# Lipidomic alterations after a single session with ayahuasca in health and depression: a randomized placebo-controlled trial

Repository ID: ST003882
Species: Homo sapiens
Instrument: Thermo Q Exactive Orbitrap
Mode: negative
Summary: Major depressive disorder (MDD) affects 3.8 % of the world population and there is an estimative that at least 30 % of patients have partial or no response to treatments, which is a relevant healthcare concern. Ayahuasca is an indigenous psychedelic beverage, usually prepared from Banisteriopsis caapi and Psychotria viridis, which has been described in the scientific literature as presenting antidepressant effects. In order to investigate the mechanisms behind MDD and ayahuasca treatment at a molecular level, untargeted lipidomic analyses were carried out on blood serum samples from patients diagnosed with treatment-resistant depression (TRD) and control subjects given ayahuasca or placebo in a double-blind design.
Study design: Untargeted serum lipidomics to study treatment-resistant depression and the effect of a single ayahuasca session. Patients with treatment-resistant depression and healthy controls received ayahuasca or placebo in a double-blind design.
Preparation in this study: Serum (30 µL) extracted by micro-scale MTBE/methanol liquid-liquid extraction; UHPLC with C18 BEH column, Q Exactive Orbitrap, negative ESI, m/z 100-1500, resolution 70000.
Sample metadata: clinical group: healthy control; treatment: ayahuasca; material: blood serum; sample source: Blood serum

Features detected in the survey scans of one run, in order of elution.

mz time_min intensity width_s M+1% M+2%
291.008 4.83 7.0e4 10 - -
298.156 4.83 6.9e4 5 - -
259.155 4.84 7.7e4 21 - -
315.181 4.84 6.8e4 16 - -
391.316 4.84 6.8e4 19 - -
431.229 4.85 7.7e4 13 - -
389.077 4.85 6.8e4 4 - -
526.315 4.87 7.8e4 6 - -
257.103 4.88 8.2e4 130 - -
140.972 4.89 1.4e5 44 - -
270.252 4.89 1.2e5 10 - -
146.918 4.89 6.6e4 61 - -
217.014 4.92 2.7e5 28 - -
141.011 4.92 2.5e5 16 - -
253.144 4.92 7.0e4 4 - -
149.009 4.93 6.7e4 11 - -
116.080 4.94 8.5e4 18 - -
445.244 4.94 6.8e4 12 - -
141.061 4.95 1.4e5 47 - -
231.087 4.95 7.4e4 8 - -
173.045 4.95 7.3e4 17 - -
453.289 4.97 7.7e4 10 - -
410.162 4.97 7.7e4 5 - -
136.017 4.97 7.4e4 21 - -
141.011 4.99 2.6e5 22 - -
146.960 4.99 1.4e5 61 - -
216.989 4.99 1.2e5 4 - -
183.005 4.99 7.4e4 13 - -
230.028 4.99 7.2e4 42 - -
127.997 5.00 8.8e4 63 - -
255.124 5.00 8.4e4 29 - -
213.016 5.00 6.8e4 4 - -
169.017 5.01 6.9e4 26 - -
300.263 5.01 6.7e4 21 - -
624.236 5.03 8.4e4 31 - -
508.356 5.03 7.0e4 7 - -
211.931 5.03 6.7e4 7 - -
111.020 5.04 8.3e4 31 - -
389.182 5.04 7.8e4 11 - -
465.335 5.04 7.4e4 11 - -
297.280 5.04 7.4e4 16 - -
186.158 5.04 7.3e4 11 - -
240.945 5.04 7.2e4 9 - -
331.176 5.05 7.2e4 34 - -
376.891 5.05 6.7e4 6 - -
818.589 5.06 7.2e4 18 - -
183.033 5.06 7.1e4 10 - -
163.040 5.08 1.1e5 63 - -
194.940 5.08 8.4e4 42 - -
572.805 5.08 7.7e4 16 - -
290.906 5.08 7.6e4 16 - -
415.234 5.08 6.9e4 16 - -
552.330 5.09 8.8e4 7 - -
194.928 5.09 7.7e4 54 - -
146.972 5.10 1.5e5 111 - -
578.346 5.10 9.1e4 7 - -
225.149 5.10 8.0e4 56 - -
243.196 5.10 6.7e4 5 - -
141.012 5.13 1.5e5 8 - -
216.917 5.13 1.4e5 13 - -
280.236 5.14 9.6e4 116 - -
147.963 5.15 1.9e5 108 - -
130.992 5.16 1.6e5 32 - -
131.061 5.16 8.3e4 61 - -
369.301 5.16 7.6e4 10 - -
197.963 5.17 1.7e5 65 - -
375.185 5.17 9.3e4 5 - -
253.145 5.17 7.7e4 31 - -
229.045 5.17 7.1e4 38 - -
227.092 5.17 6.6e4 9 - -
216.919 5.19 1.3e5 17 - -
602.346 5.19 1.2e5 8 - -
222.976 5.19 7.3e4 8 - -
169.017 5.20 8.7e4 29 - -
183.005 5.20 8.4e4 49 - -
145.087 5.20 7.8e4 51 - -
418.913 5.21 9.4e4 24 - -
149.009 5.21 7.4e4 7 - -
153.092 5.21 7.3e4 12 - -
365.246 5.22 2.4e5 5 - -
146.961 5.22 1.3e5 46 - -
671.267 5.22 1.3e5 4 - -
681.296 5.22 1.1e5 4 - -
209.004 5.22 9.9e4 57 - -
375.293 5.22 8.2e4 38 - -
205.160 5.23 6.9e4 6 - -
470.261 5.25 1.1e5 55 - -
139.007 5.25 7.1e4 13 - -
216.992 5.26 3.1e5 38 - -
396.146 5.26 6.7e4 5 - -
173.118 5.27 1.2e5 46 - -
817.579 5.27 1.0e5 55 - -
442.867 5.27 7.6e4 9 - -
457.998 5.27 7.5e4 12 - -
245.140 5.27 7.0e4 5 - -
169.123 5.27 6.9e4 15 - -
146.960 5.28 1.4e5 18 - -
146.961 5.28 1.0e5 9 - -
171.066 5.28 7.7e4 10 - -
217.017 5.30 1.2e5 10 - -
361.012 5.30 8.9e4 25 - -
142.910 5.30 8.5e4 9 - -
147.014 5.30 7.2e4 25 - -
117.056 5.30 6.6e4 13 - -
361.187 5.31 7.1e4 8 - -
301.078 5.31 6.7e4 4 - -
217.013 5.32 2.6e5 6 - -
257.103 5.32 8.3e4 22 - -
371.171 5.32 6.6e4 7 - -
282.252 5.36 1.1e5 68 - -
194.940 5.36 6.9e4 7 - -
157.051 5.37 9.7e4 161 - -
141.025 5.37 9.4e4 7 - -
171.066 5.37 6.8e4 10 - -
471.262 5.38 6.7e4 4 - -
250.982 5.40 3.9e5 171 - -
381.337 5.40 1.0e5 74 - -
435.861 5.40 6.9e4 7 - -
141.023 5.41 2.6e5 14 - -
186.114 5.41 1.2e5 18 - -
319.034 5.41 7.8e4 10 - -
136.863 5.42 1.1e5 35 - -
216.916 5.42 1.0e5 14 - -
259.119 5.42 8.7e4 30 - -
329.161 5.42 8.3e4 42 - -
255.124 5.42 8.0e4 16 - -
818.588 5.42 7.3e4 7 - -
618.299 5.43 2.3e5 6 38 -
162.020 5.43 1.6e5 10 - -
227.129 5.43 1.2e5 16 - -
413.220 5.43 1.1e5 4 - -
231.087 5.43 8.9e4 20 - -
347.878 5.43 7.5e4 35 - -
145.087 5.43 7.3e4 7 - -
301.129 5.43 6.9e4 10 - -
403.197 5.43 6.9e4 6 - -
425.054 5.43 6.8e4 6 - -
167.071 5.43 6.8e4 13 - -
540.321 5.44 4.0e5 7 36 -
380.033 5.44 3.8e5 9 29 16
390.314 5.44 3.5e5 3 - -
280.974 5.44 2.8e5 23 - -
591.280 5.44 1.6e5 4 - -
513.303 5.44 1.5e5 7 - -
248.080 5.44 1.3e5 33 - -
282.971 5.44 1.1e5 15 - -
229.108 5.44 9.3e4 49 - -
593.278 5.44 8.6e4 4 - -
459.260 5.44 7.6e4 12 - -
158.975 5.46 4.0e5 9 - -
392.266 5.46 1.5e5 4 - -
217.088 5.46 1.5e5 49 - -
389.494 5.46 1.3e5 7 - -
492.247 5.46 1.1e5 9 - -
155.108 5.46 9.7e4 8 - -
275.026 5.46 8.8e4 20 - -
183.033 5.46 8.6e4 6 - -
283.192 5.46 7.4e4 16 - -
215.165 5.46 7.3e4 9 - -
269.140 5.46 7.2e4 4 - -
142.975 5.46 6.7e4 6 - -
252.979 5.47 1.7e5 49 - -
141.062 5.47 1.3e5 46 - -
213.015 5.47 8.6e4 13 - -
139.007 5.47 8.2e4 15 - -
122.025 5.47 7.6e4 10 - -
134.865 5.48 2.2e5 11 - -
189.007 5.48 9.2e4 88 - -
194.928 5.48 8.1e4 7 - -
616.326 5.48 7.7e4 28 - -
531.284 5.48 6.6e4 8 - -
257.103 5.49 9.1e4 7 - -
285.207 5.49 8.3e4 74 - -
345.156 5.49 8.2e4 58 - -
173.045 5.49 7.5e4 15 - -
213.113 5.49 7.4e4 42 - -
331.176 5.49 7.4e4 10 - -
123.056 5.49 6.6e4 10 - -
467.286 5.51 2.0e5 97 - -
382.013 5.51 1.5e5 43 - -
372.866 5.51 7.6e4 7 - -
512.838 5.51 7.6e4 6 - -
345.192 5.51 6.8e4 14 - -
141.012 5.52 2.2e5 7 - -
375.166 5.52 1.1e5 18 - -
146.960 5.52 1.1e5 5 - -
157.994 5.52 6.8e4 15 - -
153.092 5.52 6.8e4 12 - -
216.994 5.53 2.5e5 7 - -
431.229 5.53 7.4e4 40 - -
149.010 5.53 6.9e4 10 - -
139.077 5.53 6.8e4 30 - -
255.124 5.53 6.8e4 5 - -
216.989 5.54 1.3e5 3 - -
352.949 5.54 7.3e4 11 - -
225.113 5.54 6.9e4 53 - -
146.960 5.55 1.3e5 9 - -
216.919 5.55 1.2e5 12 - -
146.971 5.57 1.4e5 135 - -
301.166 5.57 1.0e5 8 - -
